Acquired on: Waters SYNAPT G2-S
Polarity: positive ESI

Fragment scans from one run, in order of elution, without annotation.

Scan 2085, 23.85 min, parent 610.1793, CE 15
> 60 %: 355.0680 | 25–60 %: 221.0822 266.9965 281.0506 356.0683 | 5–25 %: 147.0655 265.0183 267.9981 281.0420 282.0493 326.9607 357.0646 400.9769 401.9862

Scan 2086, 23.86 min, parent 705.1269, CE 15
> 60 %: 705.1228 | 5–25 %: 210.1115 477.2258 518.0969 531.2504 645.7656 680.5863 687.6901 | ≤ 5 %: 134.1156 255.2328 497.8431 499.3462 599.5958 691.6724

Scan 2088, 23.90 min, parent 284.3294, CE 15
> 60 %: 284.3257 | 25–60 %: 250.9704 266.9971 | 5–25 %: 118.0876 210.0845 215.1608 224.9327 232.1687 241.9580 250.9601 251.9716 252.9477 268.0005 268.9781

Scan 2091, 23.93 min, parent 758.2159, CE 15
> 60 %: 281.0493 | 25–60 %: 147.0657 221.0843 282.0503 341.0165 | 5–25 %: 207.0313 283.0475 326.9638 355.0713 415.0359 429.0846 430.0877 503.1034 758.2169

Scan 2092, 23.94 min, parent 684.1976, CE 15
> 60 %: 341.0156 | 25–60 %: 207.0315 221.0838 266.9976 281.0505 342.0161 355.0676 429.0865 | 5–25 %: 147.0663 324.9854 343.0151 430.0846 431.0792 684.1966

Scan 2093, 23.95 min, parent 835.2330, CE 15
> 60 %: 221.0826 355.0676 357.0660 | 25–60 %: 222.0837 223.0804 266.9973 281.0491 282.0499 283.0462 356.0634 356.0744 835.2308 | 5–25 %: 341.0204 416.0327

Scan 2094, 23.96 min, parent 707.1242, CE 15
> 60 %: 367.1054 707.1261 | 25–60 %: 693.1823 | 5–25 %: 168.0603 179.9828 215.0211 278.8391 326.1900 327.0769 368.1106 451.1873 593.9004 651.4991 693.1687

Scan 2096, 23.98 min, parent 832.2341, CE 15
> 60 %: 281.0497 355.0676 | 25–60 %: 221.0841 266.9980 341.0155 356.0680 | 5–25 %: 147.0650 207.0317 222.0845 282.0523 357.0690 400.9826 415.0351 832.2350

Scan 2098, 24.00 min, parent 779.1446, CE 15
> 60 %: 779.1516 | 5–25 %: 158.8543 229.2236 283.0616 297.2860 362.3015 371.0986 507.4312 509.4559 533.4853 535.4669 542.7617 544.6789 627.2296

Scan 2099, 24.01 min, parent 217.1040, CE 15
> 60 %: 123.0724 161.0862 | 25–60 %: 132.0698 134.0685 145.0771 147.0922 160.0795 177.0452 187.1219 190.1057 205.0916 217.1065 | 5–25 %: 102.1067 204.1208

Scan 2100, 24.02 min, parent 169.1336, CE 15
> 60 %: 113.0730 128.0611 | 25–60 %: 102.0438 108.0452 111.0902 115.0679 138.0652 150.0910 169.1329

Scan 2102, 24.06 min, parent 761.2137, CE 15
> 60 %: 281.0494 282.0502 | 25–60 %: 147.0660 221.0838 283.0468 341.0160 343.0115 | 5–25 %: 222.0819 284.0487 326.9639 342.0180 344.0128 415.0370 505.1046

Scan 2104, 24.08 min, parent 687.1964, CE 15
> 60 %: 341.0171 343.0117 431.0828 | 25–60 %: 207.0327 208.0353 221.0835 268.9953 282.0500 342.0140 343.0223 344.0131 357.0661 522.6390 687.1868

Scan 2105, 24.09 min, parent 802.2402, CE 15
> 60 %: 192.1710 519.1694 661.8214 706.5129 745.1625 746.9203 747.3089 755.7838 | 25–60 %: 104.1087 133.0638 155.1523 326.9662 520.1488 612.9431

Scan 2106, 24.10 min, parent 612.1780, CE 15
> 60 %: 355.0673 357.0663 | 25–60 %: 221.0816 266.9940 267.9985 281.0506 282.0478 356.0670 356.0750 | 5–25 %: 192.1596 268.9968 283.0508 358.0636 402.9775

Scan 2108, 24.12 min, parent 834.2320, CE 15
> 60 %: 281.0492 355.0665 356.0677 | 25–60 %: 221.0827 282.0502 283.0474 357.0659 | 5–25 %: 207.0317 222.0821 266.9968 341.0152 342.0154 416.0339 834.2391

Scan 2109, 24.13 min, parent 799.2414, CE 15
> 60 %: 150.1428 | 25–60 %: 237.8939 327.9690 362.2142 402.7610 409.9699 573.1920 638.5783 649.3731 666.1102 682.5192 697.2490 748.1812 772.6484

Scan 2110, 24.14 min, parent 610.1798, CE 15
> 60 %: 266.9970 281.0504 355.0687 356.0706 | 25–60 %: 221.0840 400.9852 | 5–25 %: 207.0328 265.0179 267.9964 282.0496 283.0461 357.0607 400.9763 610.1788

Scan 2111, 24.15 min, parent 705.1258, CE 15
> 60 %: 705.1268 | 5–25 %: 302.7141 321.2571 409.3263 415.2471 420.1466 434.0513 440.3245 653.0306 690.4499 690.5375 692.5419 | ≤ 5 %: 114.8936 176.8237

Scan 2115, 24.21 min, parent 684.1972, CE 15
> 60 %: 341.0158 429.0870 | 25–60 %: 207.0324 221.0847 266.9980 342.0165 355.0678 | 5–25 %: 147.0650 281.0499 324.9860 343.0148 356.0674 430.0866 684.1974

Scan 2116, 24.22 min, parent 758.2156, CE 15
> 60 %: 281.0504 | 25–60 %: 147.0654 341.0166 | 5–25 %: 207.0314 221.0839 266.9992 282.0511 283.0485 326.9656 342.0159 355.0683 429.0876 503.1025 758.2181

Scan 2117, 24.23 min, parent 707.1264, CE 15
> 60 %: 367.1084 | 25–60 %: 693.1763 707.1195 | 5–25 %: 109.1019 112.8974 126.0577 281.0480 291.1956 339.0784 353.1138 367.4199 368.1104 486.7291 707.1354

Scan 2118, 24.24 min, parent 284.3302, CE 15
> 60 %: 284.3298 | 5–25 %: 178.9696 205.0167 250.9654 268.9940 | ≤ 5 %: 145.0825 178.9616 183.1160 204.0038 222.9369 252.9638 253.1042 267.0000 268.9719

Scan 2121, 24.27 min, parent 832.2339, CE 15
> 60 %: 281.0503 355.0690 | 25–60 %: 221.0838 266.9977 356.0677 832.2311 | 5–25 %: 147.0659 207.0319 282.0522 283.0458 341.0167 342.0138 357.0676 415.0349

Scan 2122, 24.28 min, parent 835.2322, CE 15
> 60 %: 221.0846 281.0513 355.0690 356.0686 357.0673 | 25–60 %: 207.0305 222.0866 267.0012 267.9993 282.0511 283.0460 341.0169 | 5–25 %: 147.0637 402.9829

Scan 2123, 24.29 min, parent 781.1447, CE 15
> 60 %: 781.1471 | 5–25 %: 227.2043 285.2361 382.0459 429.2878 523.4724 538.4881 735.2549 | ≤ 5 %: 270.7985 388.0146 462.2094 481.4218 575.5002 581.9877

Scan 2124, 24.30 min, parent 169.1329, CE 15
> 60 %: 126.1279 128.0646 169.1358 | 25–60 %: 116.0832

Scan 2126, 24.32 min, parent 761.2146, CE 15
> 60 %: 281.0507 282.0492 283.0501 343.0135 | 25–60 %: 147.0655 207.0314 221.0851 222.0833 341.0165 342.0166 344.0135 417.0310 431.9456 761.2151

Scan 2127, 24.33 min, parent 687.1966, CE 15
> 60 %: 341.0169 342.0174 343.0144 431.0833 | 25–60 %: 147.0644 207.0327 221.0822 222.0836 266.9966 343.0212 355.0702 356.0710 357.0702 | 5–25 %: 344.0154

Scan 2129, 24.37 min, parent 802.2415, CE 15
> 60 %: 775.6104 | 25–60 %: 111.0924 112.8982 224.8543 244.1289 246.2218 390.9778 453.1390 536.6568 552.5002 561.6429 603.5214 605.2159 771.4706

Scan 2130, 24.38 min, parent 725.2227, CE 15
> 60 %: 147.0692 221.0823 266.9915 306.2803 312.2967 355.0664 542.8564 550.4966 566.5256 575.3566 685.4260 | 25–60 %: 384.9260 459.7178 672.8412

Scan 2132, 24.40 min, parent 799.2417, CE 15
> 60 %: 246.1908 280.9916 294.2847 511.6735 564.3193 574.5042 611.5062 734.9007 761.2339 767.7742 770.8000 771.3508 775.9309 | 25–60 %: 720.2552

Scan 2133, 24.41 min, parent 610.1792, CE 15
> 60 %: 266.9984 355.0690 | 25–60 %: 221.0846 281.0494 356.0678 | 5–25 %: 147.0660 221.0796 267.9968 268.0046 282.0480 282.0544 356.0753 357.0653 400.9816

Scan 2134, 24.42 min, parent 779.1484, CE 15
> 60 %: 779.1437 | 25–60 %: 779.1585 | 5–25 %: 391.9374 427.3004 469.7794 487.2236 508.8034 640.5242 702.8941 741.4067 745.9589 761.6560 764.0500 765.8276

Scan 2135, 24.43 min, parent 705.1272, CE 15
> 60 %: 705.1291 | 5–25 %: 164.1395 182.1042 186.1153 256.9285 540.5171 561.6611 585.2757 631.9626 654.2201 686.1929 | ≤ 5 %: 147.8699 453.2135 512.9384

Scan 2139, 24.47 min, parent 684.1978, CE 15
> 60 %: 341.0161 | 25–60 %: 207.0321 221.0841 266.9964 281.0494 342.0182 355.0685 429.0855 430.0875 | 5–25 %: 147.0654 343.0139 356.0678 400.9807 684.1976

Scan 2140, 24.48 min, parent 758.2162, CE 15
> 60 %: 281.0499 | 25–60 %: 221.0838 282.0498 341.0159 | 5–25 %: 147.0659 207.0311 266.9985 326.9647 343.0147 355.0682 415.0349 429.0874 503.1050 758.2148

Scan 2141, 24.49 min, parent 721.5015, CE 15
> 60 %: 292.1722 293.1895 430.8196 451.4660 488.7406 524.7147 650.6639 666.6592 672.7167 713.1208 | 25–60 %: 282.7462 360.2324 430.2600 431.8087

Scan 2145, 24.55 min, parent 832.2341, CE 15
> 60 %: 355.0680 | 25–60 %: 221.0842 266.9986 281.0497 356.0675 | 5–25 %: 147.0657 207.0315 222.0856 282.0500 283.0499 326.9632 341.0172 400.9830 832.2297

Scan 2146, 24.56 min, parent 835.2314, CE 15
> 60 %: 281.0503 355.0675 357.0664 | 25–60 %: 221.0851 222.0880 267.0005 268.9931 282.0512 283.0492 356.0688 | 5–25 %: 223.0813 267.9979 342.0099 415.0324

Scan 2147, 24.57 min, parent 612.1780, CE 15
> 60 %: 221.0836 266.9973 281.0500 356.0712 357.0627 | 25–60 %: 223.0824 268.0005 268.9972 282.0494 355.0672 402.9767 | 5–25 %: 147.0657 222.0876 612.1804

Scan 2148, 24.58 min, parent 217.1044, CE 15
> 60 %: 166.0426 | 5–25 %: 117.0594 120.0792 129.0736 154.0639 182.0971 191.0837 | ≤ 5 %: 104.0593 123.8944 137.0565 161.1027 166.0957 169.0759 190.1200

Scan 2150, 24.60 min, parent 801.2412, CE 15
> 60 %: 105.9065 114.9234 135.9188 143.0124 236.1014 477.5721 495.4397 592.6003 619.3538 679.5847 701.0963 728.7274 749.4005 788.4568

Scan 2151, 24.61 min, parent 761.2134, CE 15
> 60 %: 281.0497 | 25–60 %: 147.0645 221.0842 282.0522 283.0462 342.0172 | 5–25 %: 266.9976 284.0504 341.0146 343.0103 343.0186 355.0668 357.0664 761.2110

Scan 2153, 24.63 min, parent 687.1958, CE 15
> 60 %: 341.0131 342.0157 343.0148 431.0858 | 25–60 %: 207.0323 221.0847 223.0814 344.0097 344.0186 355.0677 356.0652 357.0673 432.0853 687.1935

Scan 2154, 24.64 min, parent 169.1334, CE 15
> 60 %: 117.9443 | 25–60 %: 116.0504 124.0974 157.2001 | 5–25 %: 102.9676 136.0605 152.1257

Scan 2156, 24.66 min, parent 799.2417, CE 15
> 60 %: 199.9844 448.9432 527.6978 553.5159 711.7227 713.6064 | 25–60 %: 172.1628 268.1186 352.8789 459.5133 709.3740 745.5293 753.3765 799.2319

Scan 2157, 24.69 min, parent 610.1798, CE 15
> 60 %: 281.0496 355.0685 | 25–60 %: 221.0846 266.9983 356.0675 | 5–25 %: 147.0654 149.0454 267.9983 268.9948 282.0519 326.9634 400.9827 401.9860 610.1788

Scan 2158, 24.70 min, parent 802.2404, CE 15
> 60 %: 367.3341 667.1899 | 25–60 %: 111.0947 179.1764 184.0714 250.0238 264.2655 339.2879 361.2454 590.8912 720.4912 741.5363 775.6525 777.6628

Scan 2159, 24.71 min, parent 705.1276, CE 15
> 60 %: 705.1241 705.1353 | 5–25 %: 176.8710 176.8788 192.1294 420.1690 446.2002 480.3282 508.7822 586.1089 598.5278 637.8979 649.6611 678.6129

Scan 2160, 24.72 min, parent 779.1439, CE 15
> 60 %: 779.1438 | 5–25 %: 227.1987 | ≤ 5 %: 285.0440 343.0718 444.9698 445.1209 503.7760 509.4529 521.4470 537.4763 589.4116 601.0650 606.5806 772.4246

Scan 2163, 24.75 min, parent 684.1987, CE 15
> 60 %: 341.0168 | 25–60 %: 207.0319 221.0836 266.9984 342.0171 355.0696 429.0865 | 5–25 %: 147.0658 281.0504 343.0137 356.0687 400.9836 430.0878 684.2004

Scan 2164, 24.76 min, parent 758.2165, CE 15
> 60 %: 281.0503 | 25–60 %: 147.0655 221.0845 282.0504 341.0164 | 5–25 %: 207.0314 266.9969 326.9636 342.0163 355.0666 415.0348 429.0865 503.1045 758.2148

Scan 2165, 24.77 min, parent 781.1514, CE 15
> 60 %: 781.1465 | 5–25 %: 112.8942 199.0997 358.0691 388.2727 523.4785 564.4855 585.9757 643.3647 705.6289 725.4705 740.9636 751.0392 779.1409

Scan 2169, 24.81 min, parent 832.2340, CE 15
> 60 %: 281.0502 355.0681 | 25–60 %: 221.0844 266.9982 356.0688 | 5–25 %: 147.0653 207.0334 282.0511 283.0503 341.0154 357.0659 400.9810 415.0341 832.2375

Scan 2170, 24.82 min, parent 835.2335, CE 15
> 60 %: 281.0497 355.0674 356.0674 357.0658 | 25–60 %: 207.0314 221.0834 222.0852 266.9982 282.0522 | 5–25 %: 147.0651 341.0194 356.0763 358.0703 835.2392

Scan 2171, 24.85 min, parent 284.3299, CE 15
> 60 %: 284.3297 | 5–25 %: 158.0934 180.9471 219.8548 240.2332 250.9684 266.9939 278.7841 | ≤ 5 %: 124.1135 253.9749 263.8698 267.0028 267.0216 275.0363

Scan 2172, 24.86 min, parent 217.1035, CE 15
> 60 %: 128.0612 | 25–60 %: 135.0813 141.0615 162.1295 189.0863 202.1424 217.1029 | 5–25 %: 121.1007 175.0994 204.1102

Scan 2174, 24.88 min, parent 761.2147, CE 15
> 60 %: 281.0496 283.0471 | 25–60 %: 221.0841 282.0500 342.0169 343.0139 761.2143 | 5–25 %: 147.0651 222.0841 223.0806 266.9986 284.0494 355.0703 417.0294

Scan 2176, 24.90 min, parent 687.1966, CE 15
> 60 %: 341.0150 343.0134 431.0848 | 25–60 %: 147.0656 207.0313 221.0843 223.0805 281.0497 342.0152 344.0143 355.0699 357.0650 430.0856 432.0820

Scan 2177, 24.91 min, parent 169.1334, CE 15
> 60 %: 169.1328 | 25–60 %: 115.0516 153.0572 153.1074 157.0892 166.0770 | 5–25 %: 167.0399

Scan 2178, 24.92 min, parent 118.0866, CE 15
> 60 %: 118.0870 | 25–60 %: 116.9898

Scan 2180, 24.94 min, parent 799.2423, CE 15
> 60 %: 201.2208 255.0201 519.0819 552.4207 653.6210 740.4718 | 25–60 %: 214.7558 242.9449 353.6919 566.8257 633.9705 662.6201 709.9277 743.5496

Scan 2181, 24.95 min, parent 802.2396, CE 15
> 60 %: 561.7354 | 25–60 %: 327.2895 371.2317 393.3008 603.5427 643.8464 671.1669 680.7537 693.5778 709.2767 724.7365 736.6137 762.3637 | 5–25 %: 633.7870

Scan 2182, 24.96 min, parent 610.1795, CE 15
> 60 %: 221.0838 266.9975 355.0691 | 25–60 %: 281.0502 356.0676 400.9840 | 5–25 %: 147.0643 149.0453 282.0538 283.0515 326.9649 357.0635 401.9780 610.1772

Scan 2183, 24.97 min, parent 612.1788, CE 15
> 60 %: 221.0817 356.0671 | 25–60 %: 147.0658 266.9971 268.0000 281.0498 283.0473 355.0676 357.0692 | 5–25 %: 207.0348 222.0884 268.9960 401.9809 417.0311

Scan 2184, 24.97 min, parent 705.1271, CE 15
> 60 %: 705.1288 | 5–25 %: 150.0714 174.8500 203.8591 230.2493 269.2489 320.3293 395.2253 441.3898 528.5315 549.8909 633.4290 670.9720 683.2590
